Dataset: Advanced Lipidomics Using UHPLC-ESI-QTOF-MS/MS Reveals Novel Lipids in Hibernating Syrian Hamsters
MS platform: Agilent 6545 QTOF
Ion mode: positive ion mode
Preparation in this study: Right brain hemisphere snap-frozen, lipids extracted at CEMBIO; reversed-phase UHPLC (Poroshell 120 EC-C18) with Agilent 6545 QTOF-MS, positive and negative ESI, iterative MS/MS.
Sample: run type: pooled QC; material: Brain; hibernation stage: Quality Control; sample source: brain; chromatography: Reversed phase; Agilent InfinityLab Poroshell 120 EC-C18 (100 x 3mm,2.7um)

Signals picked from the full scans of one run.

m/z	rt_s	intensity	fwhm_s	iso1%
849.663	704	1.5e4	4	-
826.676	704	1.4e4	5	-
805.678	704	1.2e4	5	-
831.694	704	1.1e4	4	-
806.648	705	6.1e4	4	46
842.719	705	4.5e4	4	52
784.665	705	2.7e4	3	52
806.606	706	4.1e4	5	-
799.668	706	2.2e4	5	-
817.650	706	1.9e4	5	-
642.545	706	1.6e4	4	43
828.587	706	1.2e4	6	47
798.601	706	1.1e4	6	49
526.520	707	8.7e4	5	33
854.719	707	3.2e4	5	52
776.620	707	2.5e4	4	48
780.593	708	6.3e5	4	53
802.573	708	1.8e5	4	42
548.504	708	1.5e5	5	36
807.600	708	1.0e5	4	43
818.649	708	7.7e4	5	46
838.644	708	5.0e4	5	48
824.555	708	4.3e4	4	45
668.561	708	3.1e4	4	45
796.665	708	2.5e4	5	54
843.667	708	2.4e4	5	54
746.606	708	1.6e4	6	48
475.415	708	1.6e4	5	28
802.635	709	9.3e4	6	43
640.588	709	1.2e4	25	-
589.461	709	1.0e4	22	36
704.559	709	1.0e4	4	42
752.557	710	1.1e5	5	41
691.527	710	4.1e4	4	43
836.659	710	2.8e4	3	43
774.539	710	2.5e4	4	42
860.684	710	2.5e4	4	45
727.598	710	2.1e4	4	52
830.677	710	2.0e4	5	49
833.611	710	1.5e4	4	-
868.735	710	1.1e4	5	58
730.577	711	6.5e5	5	44
686.573	711	1.3e5	4	44
798.638	711	7.5e4	5	47
772.622	711	6.8e4	5	46
856.690	711	1.6e4	5	52
826.679	712	1.7e6	5	50
808.669	712	1.3e6	5	50
884.732	712	1.1e6	4	56
782.651	712	1.9e5	5	48
858.715	712	1.6e5	4	47
1674.329	712	7.6e4	3	117
814.645	712	7.3e4	5	46
748.622	712	7.0e4	5	42
664.625	712	4.7e4	4	38
646.613	712	3.8e4	5	39
864.633	712	3.4e4	5	48
670.577	712	2.8e4	5	46
1582.258	712	2.0e4	3	99
1486.156	712	1.2e4	4	98
1512.170	712	1.0e4	5	99
848.661	713	1.1e6	6	53
756.593	713	8.0e5	5	46
774.639	713	3.1e5	5	41
800.661	713	2.6e5	5	45
822.644	713	1.5e5	5	44
866.662	713	4.1e4	5	45
644.561	713	3.2e4	6	-
778.573	714	9.1e4	6	40
612.557	714	8.2e4	4	35
577.519	714	5.2e4	4	39
617.512	714	4.8e4	3	39
532.439	714	1.5e4	36	34
796.619	714	1.0e4	6	50
662.574	715	9.2e5	4	45
667.528	715	2.7e5	4	41
645.547	715	7.3e4	3	-
627.535	715	4.6e4	4	45
664.457	715	3.7e4	23	-
873.267	715	3.6e4	4	80
341.305	715	3.1e4	4	-
683.501	715	2.5e4	3	48
832.240	715	1.9e4	4	-
703.598	715	1.7e4	5	52
876.266	715	1.2e4	3	-
652.636	716	3.2e5	4	39
594.582	716	1.0e5	4	41
782.606	716	6.7e4	5	46
576.572	716	5.6e4	4	40
638.572	716	2.7e4	6	44
620.597	716	2.5e4	5	44
616.564	716	1.9e4	4	-
620.562	716	1.6e4	4	-
804.588	716	1.3e4	8	58
603.535	716	1.2e4	5	49
602.587	716	1.1e4	5	47
813.687	717	1.5e6	5	47
810.684	717	1.3e6	4	49
868.737	717	1.1e6	4	57
832.667	717	1.1e6	4	53
